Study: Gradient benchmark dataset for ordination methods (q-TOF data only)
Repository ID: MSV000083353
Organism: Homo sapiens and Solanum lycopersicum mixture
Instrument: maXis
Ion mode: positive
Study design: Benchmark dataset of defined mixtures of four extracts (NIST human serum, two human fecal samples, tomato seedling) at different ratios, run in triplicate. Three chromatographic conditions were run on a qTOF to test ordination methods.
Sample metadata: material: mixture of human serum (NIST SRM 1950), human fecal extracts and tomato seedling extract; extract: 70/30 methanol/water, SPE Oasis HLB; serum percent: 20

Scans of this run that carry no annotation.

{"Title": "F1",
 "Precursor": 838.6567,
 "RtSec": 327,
 "mz": [255.2108, 161.1325, 114.0905, 820.6094, 184.0750, 256.2179, 261.2204, 821.6059, 104.1047, 518.3172, 147.1206, 146.9848, 696.5028, 423.2780, 459.2549, 273.2288, 262.2190, 381.3145, 145.1067, 695.4904, 369.2405, 822.6128],
 "intensity": [100, 43, 41, 36, 27, 27, 21, 20, 20, 18, 17, 16, 14, 14, 13, 12, 12, 11, 11, 10, 10, 10]}

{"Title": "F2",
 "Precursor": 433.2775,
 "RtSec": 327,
 "mz": [331.2177, 165.0906, 355.2195, 147.1141, 135.0804, 151.0717, 229.1987, 170.9924, 279.1769, 175.1082, 373.2390, 356.2318, 161.0978, 201.1640, 139.1113, 111.0213, 177.1483, 316.2708, 145.1045, 228.9763, 177.1344, 160.1186],
 "intensity": [100, 81, 54, 50, 39, 35, 35, 34, 34, 33, 33, 32, 32, 30, 30, 30, 27, 27, 25, 25, 25, 24]}

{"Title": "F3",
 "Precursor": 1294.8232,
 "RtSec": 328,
 "mz": [155.0696, 416.3472, 273.2216, 255.2091, 398.3467, 173.0836, 838.6246, 417.3607, 261.2214, 145.0502, 423.2742, 405.2729, 387.2573, 256.2198, 496.3358, 104.1070, 696.4775, 199.0998, 839.6294, 213.1154, 133.1029, 424.2837],
 "intensity": [100, 82, 62, 51, 50, 43, 41, 38, 37, 33, 33, 29, 28, 26, 26, 26, 24, 22, 21, 20, 19, 19]}

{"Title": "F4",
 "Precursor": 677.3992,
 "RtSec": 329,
 "mz": [515.3195, 349.2378, 516.3301, 675.4099, 351.2867, 264.2755, 350.2371, 506.4886, 498.3319, 265.2676, 351.2520, 657.4402, 396.7133, 395.2523, 515.2510, 395.2816, 184.0734, 352.1199, 314.2761, 416.3515, 109.0659, 383.1920],
 "intensity": [100, 64, 21, 19, 18, 16, 14, 14, 13, 13, 12, 12, 11, 11, 11, 11, 10, 10, 10, 10, 10, 10]}

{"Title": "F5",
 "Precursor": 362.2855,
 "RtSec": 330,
 "mz": [123.0441, 124.0463, 86.0967, 154.1122, 163.0743, 133.0647, 243.1152, 340.2196, 268.3036, 215.1119, 252.2269, 144.0981, 357.2387, 184.1755, 136.0638, 290.8179, 81.0367],
 "intensity": [100, 34, 29, 21, 20, 15, 15, 15, 15, 14, 14, 14, 13, 13, 13, 13, 13]}

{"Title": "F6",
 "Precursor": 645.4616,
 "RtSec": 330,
 "mz": [203.0530, 465.3673, 466.3717, 204.0582, 349.2434, 337.2147, 350.2394, 319.1885, 622.0288, 177.0089, 307.1557, 321.2159, 466.3328, 239.0653, 317.0975, 329.1738, 107.0843, 585.4064, 309.1074, 234.1546, 243.0918],
 "intensity": [100, 36, 15, 9, 4, 3, 3, 3, 3, 3, 2, 2, 2, 2, 2, 2, 2, 2, 2, 2, 2]}

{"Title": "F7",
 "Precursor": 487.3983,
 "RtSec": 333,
 "mz": [313.2722, 314.2742, 98.9819, 155.0131, 184.0706, 149.0905, 95.0848, 275.1567, 165.0911, 205.1194, 326.3046, 449.2013, 85.0275, 246.9949, 356.2921, 485.3273, 425.7594, 247.0622],
 "intensity": [100, 40, 22, 21, 20, 17, 15, 14, 13, 13, 12, 11, 10, 10, 9, 8, 8, 8]}

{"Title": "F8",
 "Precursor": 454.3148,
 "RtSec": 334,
 "mz": [313.2738, 314.2768, 282.2797, 155.0101, 283.2831, 239.2368, 98.9838, 315.2810],
 "intensity": [100, 19, 19, 4, 3, 3, 2, 2]}

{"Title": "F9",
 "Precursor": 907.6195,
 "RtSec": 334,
 "mz": [313.2740, 454.2935, 436.2824, 314.2766, 455.2959, 393.2401, 282.2794, 437.2865, 216.0646, 456.2952],
 "intensity": [100, 71, 25, 18, 18, 10, 6, 6, 5, 2]}

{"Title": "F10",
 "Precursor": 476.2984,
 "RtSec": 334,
 "mz": [433.2329, 313.2738, 165.0903, 195.0042, 434.2392, 449.2001, 314.2776, 415.2264, 308.9425, 228.9818, 176.9932, 467.2051, 190.9648, 120.9649, 353.2668, 192.9580, 246.9941, 364.9692, 255.2140, 433.1492, 416.2343, 313.2131],
 "intensity": [100, 68, 33, 29, 21, 15, 13, 12, 9, 7, 7, 7, 6, 5, 5, 3, 3, 3, 3, 3, 3, 3]}

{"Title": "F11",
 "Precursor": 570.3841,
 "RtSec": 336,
 "mz": [184.0722, 449.1962, 467.2095, 104.1057, 228.9782, 297.2066, 450.2015, 431.1868, 184.0336, 190.9646, 221.1212, 519.2000, 246.9884, 298.2122, 339.2957, 467.1694, 468.2058, 295.2313, 490.2340, 421.1621, 136.9201, 105.1096],
 "intensity": [100, 45, 22, 16, 12, 12, 9, 7, 6, 6, 5, 5, 5, 4, 4, 4, 4, 4, 4, 4, 3, 3]}

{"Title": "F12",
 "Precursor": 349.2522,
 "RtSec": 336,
 "mz": [98.9726, 116.9862, 307.1559, 308.1774, 157.0199, 174.9879, 309.1490, 305.1772, 153.0909, 247.1404, 107.0805, 265.1507, 327.1669, 219.0968, 80.0577, 190.9654, 148.1143, 123.1129, 201.9936, 294.9403, 149.1327, 293.1830],
 "intensity": [100, 64, 39, 38, 32, 31, 31, 29, 26, 26, 25, 25, 25, 24, 24, 24, 24, 23, 23, 23, 23, 23]}

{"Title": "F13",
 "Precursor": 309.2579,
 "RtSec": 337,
 "mz": [95.0852, 109.1003, 91.0529, 93.0687, 107.0841, 105.0685, 119.0855, 79.0532, 121.0983, 81.0697, 135.1127, 133.1005, 96.0871, 147.1223, 110.1029, 179.1082, 111.0835, 77.0355, 120.0878, 137.0961, 193.1228, 108.0933],
 "intensity": [100, 41, 38, 32, 29, 25, 25, 21, 11, 11, 9, 8, 7, 6, 4, 4, 4, 4, 4, 4, 4, 4]}

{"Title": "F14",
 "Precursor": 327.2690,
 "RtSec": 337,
 "mz": [95.0848, 107.0863, 93.0693, 91.0544, 109.0998, 81.0681, 267.1644, 105.0679, 149.1353, 119.0866, 121.1006, 96.0909, 77.0377, 135.1181, 79.0523, 135.0415, 172.1080, 98.9776, 249.2248, 285.1764, 92.0628, 123.1111],
 "intensity": [100, 63, 50, 40, 29, 26, 24, 18, 13, 12, 12, 11, 11, 10, 9, 9, 7, 7, 6, 6, 5, 5]}

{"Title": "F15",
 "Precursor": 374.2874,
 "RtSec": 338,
 "mz": [123.0432, 163.0762, 124.0470, 149.0601, 107.0493, 301.1783, 137.0577, 131.0475, 177.0926, 95.0838, 105.0324, 161.0582, 108.0522, 273.1834],
 "intensity": [100, 15, 9, 8, 7, 5, 4, 4, 4, 4, 3, 3, 2, 2]}

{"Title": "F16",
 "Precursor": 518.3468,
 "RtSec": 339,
 "mz": [459.2489, 104.1060, 313.2733, 460.2516, 146.9815, 314.2783, 461.2554, 184.0733, 415.2186, 478.3286],
 "intensity": [100, 27, 24, 21, 18, 5, 3, 3, 3, 3]}

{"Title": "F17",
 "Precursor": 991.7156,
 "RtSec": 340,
 "mz": [496.3404, 497.3438, 184.0735, 104.1064, 478.3308, 498.3467],
 "intensity": [100, 25, 22, 10, 6, 4]}

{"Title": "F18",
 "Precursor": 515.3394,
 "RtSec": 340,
 "mz": [459.2480, 104.1063, 313.2745, 146.9816, 478.3284, 184.0737, 460.2514, 216.9791, 479.3310, 415.2234, 86.0961, 240.1008, 198.9685, 314.2794],
 "intensity": [100, 34, 29, 17, 9, 5, 5, 4, 3, 3, 3, 3, 2, 2]}

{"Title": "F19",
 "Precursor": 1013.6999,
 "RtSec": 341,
 "mz": [518.3220, 459.2487, 104.1063, 519.3257, 496.3383, 460.2514, 184.0743, 520.3267, 510.3536, 497.3487, 478.3321],
 "intensity": [100, 40, 31, 26, 10, 10, 5, 5, 4, 4, 3]}

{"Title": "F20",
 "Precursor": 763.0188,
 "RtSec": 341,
 "mz": [104.1055, 459.2470, 496.3369, 184.0737, 518.3210, 478.3248, 313.2751, 519.3292, 105.1105, 460.2523, 479.3337, 461.2677, 421.2890, 449.2174, 658.2587, 515.3089, 185.0763, 497.3420, 254.9939, 343.2182, 534.2733, 530.3152],
 "intensity": [100, 38, 27, 25, 22, 18, 15, 13, 10, 10, 6, 6, 5, 5, 5, 5, 4, 4, 4, 4, 4, 4]}

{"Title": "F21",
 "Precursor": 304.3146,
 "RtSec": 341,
 "mz": [212.2368, 91.0536, 213.2409, 92.0577, 121.1007, 190.9652, 133.1009, 246.9889, 302.2716, 215.1776, 213.1992, 229.1836, 172.9530, 136.9335, 192.9633, 94.0718, 147.1163, 131.0814, 223.1293, 242.0838],
 "intensity": [100, 46, 16, 12, 8, 6, 5, 5, 4, 4, 4, 4, 4, 3, 3, 3, 3, 3, 3, 3]}

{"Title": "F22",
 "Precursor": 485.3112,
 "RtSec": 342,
 "mz": [313.2743, 314.2784, 155.0101, 98.9839, 173.0208, 239.2382, 109.1013, 95.0855],
 "intensity": [100, 21, 12, 11, 8, 5, 3, 2]}

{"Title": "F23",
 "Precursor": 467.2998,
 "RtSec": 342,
 "mz": [149.0957, 189.1275, 313.2748, 175.1124, 150.0996, 155.0094, 203.1423, 190.1307, 98.9825, 314.2801, 174.1059, 411.3625, 412.3683, 121.1021, 133.1015, 109.1024, 105.0697, 184.0716, 176.1112, 137.1344, 163.1098, 149.1327],
 "intensity": [100, 86, 22, 19, 16, 15, 14, 12, 5, 5, 4, 4, 4, 3, 3, 3, 3, 3, 2, 2, 2, 2]}

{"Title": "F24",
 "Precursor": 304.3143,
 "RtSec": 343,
 "mz": [212.2383, 91.0533, 213.2433, 190.9653, 246.9920, 92.0586, 284.2957, 136.9345, 95.0841, 141.0659, 165.0081, 104.1034, 144.8648, 213.2121, 232.9700, 302.2878, 135.1199, 172.9520],
 "intensity": [100, 42, 17, 8, 7, 5, 4, 3, 2, 2, 2, 2, 2, 2, 2, 2, 2, 2]}

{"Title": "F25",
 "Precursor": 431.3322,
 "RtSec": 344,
 "mz": [149.0963, 189.1262, 145.0605, 175.1102, 106.0484, 187.1489, 397.3158, 255.2080, 190.1312, 163.0728, 280.2650, 147.1161, 203.1417, 227.1780, 150.1013, 163.1473, 121.1036, 123.1166, 176.1210, 175.1472, 185.1327, 213.1637],
 "intensity": [100, 62, 30, 19, 17, 17, 13, 13, 13, 13, 12, 12, 11, 11, 11, 10, 9, 9, 9, 9, 9, 8]}

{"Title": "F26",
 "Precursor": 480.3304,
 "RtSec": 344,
 "mz": [165.0904, 339.2953, 166.0947, 135.1151, 109.1011, 149.0957, 340.2927, 177.0934, 139.0785, 95.0836, 477.2687, 184.0729, 137.0973, 164.0876, 339.2168, 308.2961, 168.1228, 152.0806, 299.2371, 105.0728, 235.1141, 156.0743],
 "intensity": [100, 16, 15, 6, 5, 5, 5, 4, 4, 4, 3, 3, 3, 3, 3, 3, 3, 2, 2, 2, 2, 2]}

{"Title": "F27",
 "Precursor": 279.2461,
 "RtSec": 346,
 "mz": [95.0851, 109.1012, 121.1003, 107.0859, 184.0762, 93.0685, 147.1165, 105.0713, 133.1017, 145.1030, 131.0869, 91.0546, 119.0851, 123.1170, 81.0696, 97.0647, 135.1159, 129.0717, 163.1129, 216.9753, 149.0959, 135.0809],
 "intensity": [100, 64, 35, 30, 23, 20, 19, 18, 15, 15, 14, 14, 14, 12, 12, 11, 11, 10, 10, 10, 9, 8]}

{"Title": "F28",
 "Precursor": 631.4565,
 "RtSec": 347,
 "mz": [335.1890, 353.1969, 317.1778, 336.1984, 354.2034, 337.2335, 184.0732, 221.1616, 376.2149, 181.1235, 371.2098, 121.1035, 622.0308, 422.2417, 337.1861, 317.1227, 346.2462, 203.1044, 333.1524, 354.1081, 279.2090, 331.1372],
 "intensity": [100, 59, 17, 17, 11, 6, 5, 3, 3, 3, 3, 3, 3, 2, 2, 2, 2, 2, 2, 2, 2, 2]}

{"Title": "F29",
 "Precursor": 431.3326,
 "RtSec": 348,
 "mz": [145.0611, 106.0489, 280.2629, 116.0328, 251.2364, 233.2260, 149.1331, 121.1000, 163.0736, 135.1165, 281.2695, 255.2138, 161.1330, 149.0967, 331.2243, 184.0748, 240.1013, 111.1185, 273.2245, 339.2188, 109.0978, 189.1253],
 "intensity": [100, 52, 39, 26, 20, 14, 14, 13, 11, 10, 9, 9, 9, 8, 8, 8, 7, 7, 7, 6, 6, 6]}

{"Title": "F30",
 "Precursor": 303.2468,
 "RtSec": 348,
 "mz": [212.2383, 91.0543, 133.1002, 119.0853, 149.1367, 184.0726, 135.1187, 213.2364, 159.1206, 92.0576, 120.0830, 105.0613, 124.9991, 121.1001, 228.9782, 189.1627, 147.1152, 229.1911, 177.1302, 190.9609, 240.0951, 175.1497],
 "intensity": [100, 64, 21, 20, 17, 16, 15, 12, 11, 10, 10, 10, 10, 9, 9, 8, 8, 8, 8, 7, 7, 7]}

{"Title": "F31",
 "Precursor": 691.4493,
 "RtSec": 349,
 "mz": [257.1513, 357.2014, 258.1532, 358.2101, 275.1618, 689.4418, 123.0441, 359.2552, 335.1896, 189.1632, 298.1789, 280.1221, 135.0835, 540.0035, 89.0811, 314.1880, 121.1077, 353.2003, 602.0337, 161.1364, 317.1852, 199.1214],
 "intensity": [100, 72, 19, 13, 10, 8, 7, 6, 6, 5, 4, 4, 4, 4, 4, 4, 4, 4, 4, 4, 4, 3]}

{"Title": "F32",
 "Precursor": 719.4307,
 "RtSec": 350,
 "mz": [491.2620, 469.2069, 492.2652, 307.2300, 243.0834, 470.2044, 193.1237, 557.3366, 343.2231, 185.0717, 225.1568, 127.0386, 493.2700, 491.1908, 105.0691, 469.1435, 251.1345, 269.1293, 421.1867, 328.1527, 184.0715, 444.2140],
 "intensity": [100, 37, 34, 20, 9, 9, 8, 8, 6, 6, 6, 5, 5, 5, 5, 5, 5, 5, 5, 5, 5, 4]}

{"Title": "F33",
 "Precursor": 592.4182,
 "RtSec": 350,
 "mz": [217.1298, 199.1221, 320.1384, 261.0918, 182.0930, 157.0977, 218.1351, 158.0831, 115.0857, 286.1508, 200.1008, 367.2819, 137.1344, 140.0839, 200.1249, 112.0764, 154.0945, 303.1067, 175.1149, 285.1063, 155.1019],
 "intensity": [100, 14, 8, 8, 8, 7, 5, 5, 5, 4, 4, 4, 4, 3, 3, 3, 3, 3, 2, 2, 2]}

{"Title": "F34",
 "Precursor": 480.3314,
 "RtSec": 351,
 "mz": [165.0908, 339.2899, 308.2962, 340.2932, 166.0941, 109.1006, 205.1219, 173.0203, 121.0994, 137.0945, 135.1143, 309.3007, 95.0857, 198.0518, 155.0106, 107.0868, 341.2994, 144.0785, 123.1168, 149.1287, 265.2482],
 "intensity": [100, 91, 19, 15, 9, 7, 5, 4, 4, 4, 4, 3, 3, 3, 3, 3, 3, 3, 2, 2, 2]}

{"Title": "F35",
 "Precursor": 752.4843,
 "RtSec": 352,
 "mz": [308.0923, 179.0486, 165.0915, 233.0600, 162.0221, 309.0948, 427.3569, 180.0508, 310.0912, 166.0941, 234.0629, 245.0597, 717.5140, 144.0152, 308.0396, 426.3432, 291.0685, 179.1072, 290.0815, 205.1209, 191.1068, 130.0497],
 "intensity": [100, 56, 37, 24, 14, 12, 8, 5, 5, 4, 4, 3, 3, 3, 3, 3, 3, 3, 3, 2, 2, 2]}

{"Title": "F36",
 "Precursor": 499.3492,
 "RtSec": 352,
 "mz": [184.0733, 459.2521, 337.2745, 469.3619, 104.1067, 475.2126, 165.0910, 415.3199, 339.2932, 185.0731, 195.0027, 385.3092, 175.1478, 441.2398, 460.2505, 135.1164, 497.3266, 338.2665, 263.2438, 313.2703, 125.0006, 470.3722],
 "intensity": [100, 33, 29, 26, 21, 15, 15, 14, 12, 9, 8, 7, 7, 6, 6, 6, 6, 6, 6, 5, 5, 4]}

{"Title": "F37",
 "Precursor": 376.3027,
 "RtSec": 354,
 "mz": [123.0429, 163.0766, 149.0609, 303.1939, 107.0488, 137.0584, 119.0868, 124.0456, 285.1903, 145.0647, 177.0878, 131.0464, 147.0812, 109.1024, 95.0803, 175.1470, 128.1066],
 "intensity": [100, 20, 14, 12, 6, 6, 5, 4, 3, 3, 3, 3, 2, 2, 2, 2, 2]}

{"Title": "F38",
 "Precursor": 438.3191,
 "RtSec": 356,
 "mz": [266.2842, 267.2874, 284.2955, 155.0115, 420.2895, 285.3014, 364.2647],
 "intensity": [100, 18, 18, 7, 4, 4, 3]}

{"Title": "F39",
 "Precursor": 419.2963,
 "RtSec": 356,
 "mz": [270.1394, 359.2517, 121.1038, 107.0854, 360.2576, 284.1557, 271.1418, 255.1191, 165.0949, 98.9858, 282.1374, 201.1646, 185.1342, 317.2427, 133.1041, 159.1136, 269.1324, 110.1075, 91.0557, 161.1365, 256.1220, 377.2079],
 "intensity": [100, 42, 29, 25, 23, 23, 22, 21, 20, 20, 19, 16, 15, 14, 13, 13, 13, 12, 12, 12, 12, 12]}

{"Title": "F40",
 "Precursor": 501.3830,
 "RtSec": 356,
 "mz": [499.3731, 337.2729, 459.2459, 499.3432, 339.2851, 338.2761, 195.0067, 415.3193, 498.3420, 119.0859, 198.1315, 335.2587, 191.0639, 124.9936, 93.0629, 361.2633, 441.2414, 481.3715, 460.2411, 335.1730, 340.3006, 121.0935],
 "intensity": [100, 84, 74, 66, 52, 31, 27, 24, 18, 16, 15, 14, 14, 13, 13, 13, 13, 13, 12, 12, 12, 11]}

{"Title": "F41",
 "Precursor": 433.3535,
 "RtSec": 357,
 "mz": [289.2138, 283.2418, 271.2079, 273.2195, 189.1644, 161.1317, 175.1513, 301.2497, 145.1001, 255.2128, 159.1143, 147.1152, 173.1349, 253.1982, 112.9975, 133.1003, 274.2233, 169.0273, 199.1497, 135.1167, 119.0848, 284.2453],
 "intensity": [100, 51, 48, 45, 42, 38, 35, 30, 24, 22, 20, 19, 18, 18, 18, 17, 16, 16, 16, 14, 14, 14]}

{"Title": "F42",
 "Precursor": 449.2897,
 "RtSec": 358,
 "mz": [337.2735, 189.1263, 149.0958, 112.9998, 169.0258, 338.2737, 187.0366, 95.0850, 105.0687, 263.2389, 109.1006, 175.1118, 190.1324, 161.1346, 91.0541, 322.3136, 135.1174, 203.1467, 151.1482, 150.0980, 133.1043, 117.0608],
 "intensity": [100, 37, 37, 34, 20, 18, 16, 13, 12, 10, 10, 10, 10, 8, 7, 7, 7, 6, 6, 6, 6, 6]}

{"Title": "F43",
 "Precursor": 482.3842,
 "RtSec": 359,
 "mz": [184.0732, 104.1061, 124.9997, 165.0920, 185.0771, 86.0959, 339.2881, 105.1105, 166.0945, 98.9818],
 "intensity": [100, 62, 16, 14, 8, 6, 3, 3, 3, 2]}

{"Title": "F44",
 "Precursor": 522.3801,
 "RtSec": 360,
 "mz": [184.0736, 104.1066, 185.0768, 124.9997, 504.3450, 339.2898, 258.1109],
 "intensity": [100, 15, 6, 5, 4, 4, 3]}

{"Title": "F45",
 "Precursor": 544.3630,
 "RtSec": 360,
 "mz": [485.2645, 486.2688, 104.1068, 146.9817, 339.2899, 184.0725, 487.2656, 340.2946, 86.0959, 441.2430, 475.2100, 504.3455],
 "intensity": [100, 30, 29, 20, 19, 14, 4, 4, 4, 2, 2, 2]}

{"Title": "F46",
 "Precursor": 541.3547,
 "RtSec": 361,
 "mz": [485.2643, 104.1064, 339.2904, 146.9820, 144.0810, 504.3466, 486.2708, 184.0733, 475.2180, 441.2380, 339.2194, 505.3528, 216.9818, 504.2776, 340.2914, 379.3122],
 "intensity": [100, 40, 21, 15, 12, 9, 8, 7, 5, 4, 3, 3, 3, 2, 2, 2]}

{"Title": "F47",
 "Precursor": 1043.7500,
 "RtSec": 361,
 "mz": [522.3563, 184.0733, 523.3593, 104.1060, 504.3436, 524.3648, 544.3374],
 "intensity": [100, 26, 25, 14, 5, 3, 3]}

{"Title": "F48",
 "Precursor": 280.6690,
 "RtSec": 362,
 "mz": [184.0743, 216.9788, 190.9632, 104.1064, 172.9529, 228.9789, 149.0119, 124.9994, 198.9689, 154.9408, 167.0220, 162.9477, 180.9569, 136.9290, 86.0962, 112.9880, 131.0007, 214.9659, 185.0729, 192.9585, 118.9202, 244.0266],
 "intensity": [100, 67, 55, 36, 28, 21, 21, 18, 17, 16, 16, 13, 12, 11, 11, 11, 10, 10, 9, 7, 6, 6]}

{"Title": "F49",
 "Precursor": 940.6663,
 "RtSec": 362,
 "mz": [544.3380, 485.2654, 545.3406, 522.3556, 104.1062, 184.0741, 486.2693, 546.3419, 523.3599, 485.1899, 339.2919, 146.9791, 487.2596, 504.3412, 86.0967],
 "intensity": [100, 46, 24, 24, 23, 10, 10, 6, 5, 3, 3, 3, 3, 3, 3]}

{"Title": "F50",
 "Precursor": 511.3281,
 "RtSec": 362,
 "mz": [339.2903, 340.2938, 155.0091, 173.0199, 184.0729, 98.9838, 247.2407, 265.2512, 95.0844, 135.1158, 247.0572, 109.0997, 149.1344, 121.0996, 341.2969, 97.1035, 123.1189, 185.0785, 104.1067, 177.1656],
 "intensity": [100, 23, 18, 12, 10, 9, 4, 4, 4, 4, 3, 3, 3, 3, 3, 3, 2, 2, 2, 2]}

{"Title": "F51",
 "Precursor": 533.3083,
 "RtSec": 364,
 "mz": [195.0040, 176.9930, 339.2891, 269.0417, 340.2966, 184.0715, 475.2199, 441.2293, 107.0851, 379.2839, 459.2554, 356.2921, 196.0073, 140.0686, 515.2682, 142.1238, 270.0387, 339.2159, 265.2571, 121.1003, 190.9650, 95.0834],
 "intensity": [100, 57, 44, 21, 15, 13, 8, 7, 6, 6, 6, 6, 5, 5, 4, 4, 4, 4, 4, 4, 4, 4]}

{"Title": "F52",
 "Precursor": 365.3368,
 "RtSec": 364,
 "mz": [211.1492, 283.2426, 171.1170, 170.1103, 196.1248, 169.1002, 252.1889, 197.1352, 237.1650, 143.0849, 155.0873, 183.1155, 309.2597, 184.1259, 145.0987, 323.2707, 284.2371, 297.2597, 210.1438, 238.1684, 212.1575, 182.1061],
 "intensity": [100, 60, 46, 44, 41, 40, 39, 25, 24, 22, 22, 22, 21, 21, 19, 17, 16, 14, 13, 11, 11, 10]}

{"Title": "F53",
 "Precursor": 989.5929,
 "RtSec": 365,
 "mz": [593.2629, 419.2789, 594.2657, 420.2810, 595.2693, 308.1256, 522.3580, 421.2838, 184.0717],
 "intensity": [100, 43, 37, 12, 6, 4, 3, 2, 2]}

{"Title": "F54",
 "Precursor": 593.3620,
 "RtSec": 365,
 "mz": [301.1547, 180.1022, 302.1599, 308.1272, 181.1056, 466.2423, 309.1314, 273.1621, 299.1391],
 "intensity": [100, 39, 16, 11, 4, 2, 2, 2, 2]}

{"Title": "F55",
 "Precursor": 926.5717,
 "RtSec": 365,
 "mz": [371.1397, 484.2237, 597.3102, 668.3371, 456.2297, 339.2900, 343.1444, 739.3787, 485.2243, 598.3110, 669.3478, 313.1870, 242.1513, 372.1404, 211.1438, 740.3732, 491.2780, 183.1497, 359.2276, 513.3049, 260.1585, 274.0843],
 "intensity": [100, 87, 39, 29, 29, 27, 26, 24, 23, 23, 19, 17, 17, 14, 14, 14, 13, 12, 12, 12, 12, 11]}

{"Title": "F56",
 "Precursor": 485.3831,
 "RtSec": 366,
 "mz": [187.0367, 321.2755, 339.2675, 187.1454, 175.1497, 483.3465, 201.1654, 406.2352, 340.2722, 177.1253, 322.2798, 448.3228, 161.1011, 231.1667, 184.0715, 322.2474, 136.9326, 229.1514, 245.0105, 107.0810, 229.1937, 133.1019],
 "intensity": [100, 80, 69, 57, 40, 39, 33, 31, 30, 30, 28, 27, 24, 24, 23, 20, 19, 19, 19, 17, 17, 16]}

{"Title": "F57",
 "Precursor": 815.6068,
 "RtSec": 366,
 "mz": [419.2787, 420.2793, 552.5417, 553.5476, 415.2523, 416.2474, 417.2256, 137.0612, 180.1139, 161.1279, 417.2601, 255.2106, 422.2155, 497.2746],
 "intensity": [100, 18, 11, 9, 5, 4, 3, 3, 3, 3, 3, 3, 3, 3]}

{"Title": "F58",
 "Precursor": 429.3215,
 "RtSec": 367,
 "mz": [411.2902, 267.1757, 393.2793, 229.1603, 412.2964, 285.1851, 173.0965, 181.1227, 185.1320, 297.2213, 315.2299, 121.0646, 107.0845, 187.1486, 199.1474, 109.0623, 165.1269, 197.1341, 295.2076, 145.1011, 249.1628, 243.1765],
 "intensity": [100, 52, 45, 34, 32, 31, 25, 25, 25, 24, 24, 20, 18, 18, 18, 17, 17, 17, 17, 16, 15, 15]}

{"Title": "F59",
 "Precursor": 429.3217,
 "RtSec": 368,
 "mz": [411.2891, 267.1747, 185.1318, 393.2776, 229.1586, 315.2317, 285.1849, 412.2910, 165.1270, 173.0955, 107.0854, 295.2067, 297.2213, 145.1003, 181.1210, 111.0789, 225.1642, 199.1471, 203.1445, 187.1489, 211.1482, 193.1210],
 "intensity": [100, 41, 34, 33, 32, 30, 28, 26, 23, 21, 20, 19, 17, 17, 16, 15, 15, 14, 14, 14, 14, 13]}

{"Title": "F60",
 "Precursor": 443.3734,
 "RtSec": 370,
 "mz": [165.0916, 191.1051, 203.1062, 149.0991, 205.1240, 177.0903, 147.1181, 145.1009, 135.1207, 159.1142, 175.1126, 123.1124, 149.1311, 199.1093, 217.1966, 205.1891, 213.1643, 217.1205, 166.0927, 79.0530, 441.3449, 165.0540],
 "intensity": [100, 25, 24, 22, 18, 18, 16, 14, 13, 12, 10, 10, 10, 9, 9, 9, 9, 9, 8, 8, 8, 8]}

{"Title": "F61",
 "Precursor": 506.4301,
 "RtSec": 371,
 "mz": [104.1063, 132.1017, 105.1101, 184.0736, 503.3597],
 "intensity": [100, 36, 8, 4, 2]}

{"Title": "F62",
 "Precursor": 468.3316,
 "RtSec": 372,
 "mz": [327.2895, 155.0092, 328.2907, 296.2945, 98.9857, 173.0175, 216.0636, 235.2444, 253.2548, 329.2926, 91.0570, 246.0380, 94.0650, 209.0756, 125.0228, 348.2568],
 "intensity": [100, 22, 17, 13, 12, 4, 4, 3, 3, 2, 2, 2, 2, 2, 2, 2]}

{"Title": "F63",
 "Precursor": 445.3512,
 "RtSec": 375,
 "mz": [151.0752, 191.1030, 149.0966, 152.0782, 205.1222, 165.0929, 189.1298, 177.0917, 337.2144, 178.0505, 217.1292, 192.1111, 153.0475, 225.0475, 150.1018, 175.1141, 443.3035, 429.3783, 109.1006, 363.2220, 196.0629, 281.1578],
 "intensity": [100, 37, 12, 12, 9, 8, 8, 7, 7, 7, 6, 5, 5, 5, 5, 4, 4, 4, 4, 4, 4, 4]}
